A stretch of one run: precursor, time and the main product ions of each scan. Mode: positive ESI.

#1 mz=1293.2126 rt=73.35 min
652.831(25) | 676.761(8) | 679.029(8) | 680.991(49) | 706.906(7) | 708.905(100) | 709.847(18) | 711.064(6) | 736.927(7) | 1110.157(6) | 1208.143(5) | 1233.778(14) | 1235.536(6) | 1275.523(20)

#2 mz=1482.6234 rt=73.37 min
562.628(2) | 563.632(1) | 664.732(12) | 665.736(10) | 800.891(1) | 801.896(2) | 818.905(81) | 819.907(100)

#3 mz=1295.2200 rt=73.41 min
652.856(22) | 680.768(18) | 694.816(17) | 707.912(17) | 708.972(78) | 709.988(78) | 710.987(31) | 734.991(100) | 737.005(68) | 1040.149(37) | 1102.087(15) | 1179.671(17) | 1207.637(21) | 1277.645(60)

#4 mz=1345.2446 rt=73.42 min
608.801(30) | 665.985(65) | 667.066(100) | 680.120(84) | 681.001(79) | 682.182(73) | 740.996(27) | 769.904(34) | 1082.757(28) | 1093.386(33) | 1128.573(27) | 1288.396(50) | 1327.793(36) | 1328.709(92)

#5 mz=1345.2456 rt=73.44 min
665.002(52) | 665.985(83) | 666.986(100) | 679.030(72) | 680.007(67) | 681.058(100) | 682.037(30) | 739.948(17) | 740.846(21) | 822.252(19) | 1139.250(21) | 1243.864(19) | 1327.049(35) | 1327.788(80)

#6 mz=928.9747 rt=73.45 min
618.942(2) | 630.948(3) | 869.405(3) | 873.124(8) | 874.130(10) | 884.427(3) | 894.093(18) | 895.182(10) | 900.187(3) | 901.840(4) | 911.276(17) | 912.216(76) | 913.184(100) | 914.297(3)

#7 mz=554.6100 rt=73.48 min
535.844(100) | 536.864(76)

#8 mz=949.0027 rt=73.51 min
551.681(29) | 565.732(20) | 577.718(13) | 579.811(22) | 647.795(95) | 649.937(63) | 661.811(19) | 675.846(100) | 677.919(19) | 689.911(13) | 914.321(20) | 930.267(23) | 931.211(58) | 932.138(40)

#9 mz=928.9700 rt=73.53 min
605.799(3) | 786.234(2) | 855.023(3) | 871.127(4) | 872.111(5) | 873.158(16) | 893.347(5) | 894.243(15) | 897.423(3) | 901.353(2) | 910.245(9) | 911.285(58) | 912.248(100) | 913.266(2)

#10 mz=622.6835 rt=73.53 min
450.796(6) | 492.831(16) | 534.894(18) | 562.695(9) | 576.954(14) | 578.870(79) | 604.790(100) | 605.827(11)

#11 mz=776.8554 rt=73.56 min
216.232(1) | 244.264(1) | 254.283(1) | 268.300(3) | 272.295(13) | 282.316(3) | 296.331(6) | 300.326(25) | 328.358(1) | 356.388(1) | 758.848(4) | 776.858(100)

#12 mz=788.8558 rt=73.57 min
184.157(12) | 519.825(5) | 552.839(23) | 603.721(7) | 690.934(4) | 728.918(7) | 730.479(4) | 731.204(4) | 753.154(7) | 754.161(17) | 770.188(9) | 771.131(88) | 772.081(100) | 773.021(7)

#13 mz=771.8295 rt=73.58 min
474.677(10) | 475.654(8) | 477.716(9) | 502.810(8) | 503.719(8) | 519.709(8) | 533.694(10) | 645.961(10) | 673.952(8) | 688.032(9) | 716.075(9) | 745.037(9) | 753.378(9) | 754.042(100)

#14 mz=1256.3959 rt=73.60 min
653.403(10) | 667.938(13) | 669.640(12) | 680.757(12) | 694.875(100) | 695.833(96) | 1002.950(10) | 1140.602(9) | 1182.599(9) | 1196.584(50) | 1198.703(11) | 1200.510(21) | 1220.680(10) | 1238.693(31)

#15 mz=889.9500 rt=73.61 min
594.901(2) | 606.879(2) | 621.981(2) | 622.916(2) | 776.028(2) | 777.050(2) | 833.147(1) | 834.078(2) | 837.255(3) | 855.204(12) | 871.311(6) | 872.292(20) | 873.181(100) | 874.123(2)

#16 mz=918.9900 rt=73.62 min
563.823(6) | 578.811(6) | 594.850(27) | 606.897(10) | 635.014(6) | 650.943(17) | 651.955(7) | 863.199(8) | 866.177(11) | 883.334(10) | 884.192(100) | 900.332(30) | 901.247(76) | 902.187(80)

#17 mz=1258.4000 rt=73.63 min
594.814(76) | 608.901(13) | 622.908(9) | 637.052(7) | 650.901(20) | 653.828(9) | 664.958(100) | 678.989(5) | 696.945(9) | 698.014(8) | 1184.518(5) | 1198.641(7) | 1202.557(14) | 1240.630(26)

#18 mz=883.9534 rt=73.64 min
505.829(3) | 744.130(4) | 798.043(3) | 824.008(5) | 826.225(6) | 827.381(4) | 828.256(5) | 838.245(3) | 840.022(3) | 841.961(4) | 848.182(5) | 865.308(13) | 866.202(100) | 867.222(12)

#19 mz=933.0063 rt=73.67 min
217.277(8) | 578.755(7) | 592.885(8) | 594.933(8) | 606.957(7) | 635.052(7) | 877.474(12) | 878.268(7) | 880.301(22) | 897.384(12) | 898.259(73) | 914.238(25) | 915.327(83) | 916.251(100)

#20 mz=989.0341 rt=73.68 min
94.977(29) | 95.085(45) | 109.100(45) | 149.059(29) | 173.095(37) | 255.292(32) | 373.925(29) | 383.723(31) | 557.452(28) | 589.129(32) | 589.265(34) | 605.527(33) | 735.191(31) | 933.814(100)

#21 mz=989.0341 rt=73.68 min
577.814(25) | 578.708(44) | 605.834(52) | 606.718(49) | 662.911(28) | 687.846(26) | 688.877(67) | 689.822(32) | 690.838(100) | 715.837(31) | 716.951(48) | 934.055(64) | 972.418(76) | 973.239(66)

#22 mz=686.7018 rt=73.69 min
341.210(6) | 429.289(19) | 430.180(18) | 431.251(34) | 545.763(8) | 554.797(6) | 592.873(100) | 604.945(8) | 626.821(11) | 628.350(11) | 634.754(6) | 667.911(27) | 668.833(68) | 669.749(14)

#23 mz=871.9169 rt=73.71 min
666.072(8) | 774.063(3) | 812.161(6) | 813.271(3) | 814.198(22) | 815.161(5) | 816.124(6) | 822.191(7) | 830.255(6) | 836.234(11) | 840.176(8) | 853.251(12) | 854.195(100) | 855.316(6)

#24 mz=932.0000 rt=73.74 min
606.878(4) | 871.239(4) | 872.252(6) | 874.286(6) | 875.282(5) | 876.198(7) | 879.329(6) | 885.331(5) | 896.270(10) | 897.349(41) | 902.305(6) | 913.291(44) | 914.308(100) | 915.314(66)

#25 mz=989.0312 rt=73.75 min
577.700(71) | 603.724(6) | 605.742(65) | 633.786(23) | 661.813(17) | 687.867(54) | 688.685(4) | 689.849(100) | 715.860(64) | 926.216(8) | 954.191(5) | 970.327(4) | 971.437(11) | 972.205(38)

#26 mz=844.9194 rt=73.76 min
532.813(13) | 576.913(7) | 588.875(20) | 590.987(13) | 608.907(25) | 659.849(10) | 747.127(11) | 787.125(9) | 810.222(8) | 826.427(11) | 827.243(100) | 828.231(41)

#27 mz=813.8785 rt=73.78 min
561.779(10) | 575.829(8) | 589.915(8) | 603.905(9) | 617.854(9) | 645.890(12) | 660.031(9) | 674.019(10) | 688.022(9) | 730.040(8) | 744.046(9) | 756.124(16) | 758.141(14) | 796.080(100)

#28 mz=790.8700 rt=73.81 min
534.841(7) | 592.904(100) | 605.722(15) | 772.119(4) | 773.127(39) | 774.073(36)

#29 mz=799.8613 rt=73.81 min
517.768(15) | 519.743(9) | 547.740(12) | 561.810(11) | 603.875(11) | 617.862(9) | 645.938(12) | 667.100(9) | 667.986(17) | 669.051(31) | 674.012(10) | 716.029(13) | 744.066(12) | 782.083(100)

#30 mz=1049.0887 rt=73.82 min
109.101(3) | 123.117(3) | 131.070(2) | 431.334(4) | 517.403(3) | 629.518(6) | 824.711(5) | 879.769(6) | 880.774(31) | 935.835(14) | 936.836(100) | 992.898(17) | 1031.047(2) | 1049.094(23)

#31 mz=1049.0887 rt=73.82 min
629.764(2) | 665.042(1) | 936.302(2) | 937.122(10) | 948.385(2) | 992.179(9) | 993.190(100) | 993.935(5) | 995.265(1) | 1030.376(2) | 1031.306(7) | 1032.377(1)

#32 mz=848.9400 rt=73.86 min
534.930(9) | 535.926(15) | 591.011(15) | 592.002(38) | 830.400(100) | 831.444(4)

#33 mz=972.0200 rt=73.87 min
687.939(8) | 689.889(9) | 715.896(12) | 913.545(7) | 914.595(11) | 915.220(27) | 916.262(21) | 936.281(21) | 937.241(12) | 938.329(8) | 944.345(6) | 953.311(45) | 954.309(100) | 955.232(100)

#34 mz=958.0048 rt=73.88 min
884.395(4) | 898.309(5) | 899.212(4) | 900.285(5) | 901.241(4) | 902.228(4) | 915.488(3) | 916.378(3) | 921.641(3) | 922.261(17) | 923.308(8) | 939.263(37) | 940.291(100) | 941.236(36)

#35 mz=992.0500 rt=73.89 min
579.788(9) | 605.774(12) | 606.807(11) | 607.854(9) | 689.850(14) | 690.869(16) | 691.874(39) | 692.861(33) | 717.970(11) | 718.903(9) | 847.152(22) | 936.093(100) | 974.230(69) | 975.267(21)

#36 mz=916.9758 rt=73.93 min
538.852(2) | 592.901(1) | 594.968(11) | 632.934(2) | 650.956(8) | 824.096(1) | 843.236(3) | 864.191(12) | 880.633(1) | 882.169(100) | 883.217(3) | 898.347(5) | 899.278(16) | 900.232(37)

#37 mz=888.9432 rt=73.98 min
594.838(5) | 620.935(1) | 832.046(1) | 836.210(2) | 854.219(3) | 870.390(3) | 871.256(11) | 872.182(100) | 873.220(2)

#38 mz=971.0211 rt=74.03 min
647.198(3) | 687.920(10) | 897.229(2) | 911.288(4) | 913.130(3) | 914.183(11) | 915.182(12) | 924.390(2) | 934.322(3) | 935.267(4) | 936.226(12) | 952.419(18) | 953.317(51) | 954.253(100)

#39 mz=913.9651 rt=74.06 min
575.718(3) | 840.217(3) | 854.169(4) | 855.205(4) | 856.139(15) | 857.111(3) | 858.135(4) | 864.228(4) | 872.196(7) | 878.199(14) | 882.176(6) | 895.271(21) | 896.229(100) | 897.144(8)

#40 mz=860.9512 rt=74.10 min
356.652(6) | 548.821(5) | 576.940(7) | 578.906(6) | 580.027(6) | 590.899(7) | 604.973(5) | 803.352(4) | 842.270(10) | 843.191(91) | 844.137(100)

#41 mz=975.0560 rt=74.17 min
651.904(8) | 675.686(20) | 677.903(10) | 915.155(10) | 917.222(9) | 919.268(11) | 920.114(21) | 922.383(24) | 939.392(16) | 940.314(88) | 942.659(8) | 956.403(39) | 957.391(100) | 958.266(96)

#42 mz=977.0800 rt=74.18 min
577.735(6) | 605.739(3) | 675.939(6) | 677.866(13) | 689.832(3) | 703.907(8) | 705.995(3) | 921.133(2) | 922.120(4) | 941.372(11) | 942.285(9) | 958.245(6) | 959.348(100) | 960.233(7)

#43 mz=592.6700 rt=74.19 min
338.378(1) | 592.674(100)

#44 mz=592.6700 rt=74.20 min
592.067(17) | 592.943(100)

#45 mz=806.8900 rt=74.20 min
272.295(2) | 273.298(1) | 282.316(2) | 283.319(2) | 296.331(5) | 297.335(5) | 300.326(21) | 301.329(19) | 302.332(5) | 328.357(1) | 329.360(1) | 787.882(1) | 788.884(4) | 806.896(100)

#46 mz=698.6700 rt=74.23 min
553.803(17) | 566.865(14) | 567.826(32) | 580.824(57) | 581.841(100) | 640.722(15) | 662.948(9) | 679.870(18) | 680.845(66) | 681.828(30)

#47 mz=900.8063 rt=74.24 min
664.986(100) | 665.928(3) | 840.699(2) | 842.193(7) | 843.176(14) | 851.234(5) | 858.144(3) | 859.184(2) | 865.248(3) | 868.188(3) | 869.217(5) | 882.253(18) | 883.214(24) | 884.245(5)

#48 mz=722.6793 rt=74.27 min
247.206(2) | 316.104(2) | 320.704(2) | 338.378(14) | 352.393(12) | 443.456(2) | 468.695(2) | 505.071(2) | 576.645(11) | 585.368(2) | 604.675(4) | 631.720(2) | 632.706(100) | 703.788(3)

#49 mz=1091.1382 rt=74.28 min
95.085(3) | 109.102(4) | 113.060(4) | 123.117(3) | 131.070(10) | 210.771(2) | 326.061(2) | 629.519(8) | 921.834(3) | 922.818(11) | 977.883(14) | 978.883(100) | 1034.945(39) | 1091.139(40)

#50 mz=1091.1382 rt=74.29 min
629.760(3) | 978.407(2) | 979.266(11) | 990.357(3) | 1008.435(2) | 1034.172(12) | 1035.245(100) | 1036.027(5) | 1038.271(1) | 1042.535(1) | 1072.403(3) | 1073.500(9)

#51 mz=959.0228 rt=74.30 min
538.890(4) | 634.915(3) | 885.266(2) | 886.367(4) | 899.282(4) | 900.331(2) | 904.302(3) | 907.367(10) | 924.470(8) | 925.316(100) | 926.398(2) | 941.332(11) | 942.315(21) | 943.331(30)

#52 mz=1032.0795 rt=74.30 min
123.117(19) | 173.096(52) | 184.073(97) | 204.102(23) | 345.887(18) | 435.469(18) | 438.028(14) | 481.159(18) | 497.543(16) | 587.211(15) | 604.210(16) | 976.869(81) | 1015.016(21) | 1032.090(100)

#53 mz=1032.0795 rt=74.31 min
776.215(13) | 777.182(10) | 970.277(11) | 973.323(11) | 977.205(100) | 978.227(13) | 980.429(11) | 984.250(13) | 997.900(22) | 998.520(16) | 1000.214(45) | 1014.557(14) | 1015.356(100) | 1016.190(31)

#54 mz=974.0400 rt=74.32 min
648.847(8) | 651.041(6) | 717.031(18) | 718.016(9) | 916.197(6) | 917.316(7) | 918.231(10) | 921.228(11) | 937.359(7) | 938.282(17) | 939.295(67) | 955.259(55) | 956.283(100) | 957.268(94)

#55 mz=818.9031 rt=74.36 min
534.827(9) | 552.918(7) | 562.901(12) | 633.941(6) | 773.159(8) | 801.133(100) | 802.204(76)

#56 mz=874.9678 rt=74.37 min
562.881(19) | 590.917(21) | 618.965(18) | 856.202(11) | 857.287(100) | 858.247(64)

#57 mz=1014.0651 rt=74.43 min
100.104(18) | 107.946(19) | 109.101(27) | 243.162(21) | 299.742(30) | 333.402(18) | 347.283(21) | 362.980(20) | 631.071(20) | 679.762(20) | 767.843(22) | 901.071(21) | 957.926(100) | 996.052(75)

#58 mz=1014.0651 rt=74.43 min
940.409(7) | 954.337(3) | 956.100(4) | 958.188(65) | 968.525(4) | 978.348(9) | 979.371(4) | 980.398(8) | 982.397(5) | 986.332(5) | 995.355(15) | 996.348(100) | 997.316(16) | 1005.893(5)

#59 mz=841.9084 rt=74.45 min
519.845(9) | 547.894(8) | 589.900(10) | 632.010(8) | 645.865(8) | 674.060(10) | 688.043(11) | 702.028(8) | 716.135(8) | 730.102(12) | 758.060(12) | 772.065(12) | 786.181(8) | 824.134(100)

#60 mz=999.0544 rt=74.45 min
123.117(73) | 172.895(40) | 243.173(90) | 284.294(100) | 317.173(32) | 430.693(41) | 459.421(40) | 473.189(49) | 537.534(36) | 548.763(37) | 675.577(42) | 738.782(47) | 876.968(57) | 943.904(44)

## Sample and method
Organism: Homo sapiens
Acquired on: LTQ Orbitrap Velos
Study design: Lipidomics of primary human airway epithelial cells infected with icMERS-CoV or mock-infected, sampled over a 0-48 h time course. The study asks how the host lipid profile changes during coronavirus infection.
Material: primary human airway epithelial cells
Method: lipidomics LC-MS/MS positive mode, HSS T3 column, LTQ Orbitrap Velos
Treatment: icMERS-CoV infection
Time: 36 h
Title: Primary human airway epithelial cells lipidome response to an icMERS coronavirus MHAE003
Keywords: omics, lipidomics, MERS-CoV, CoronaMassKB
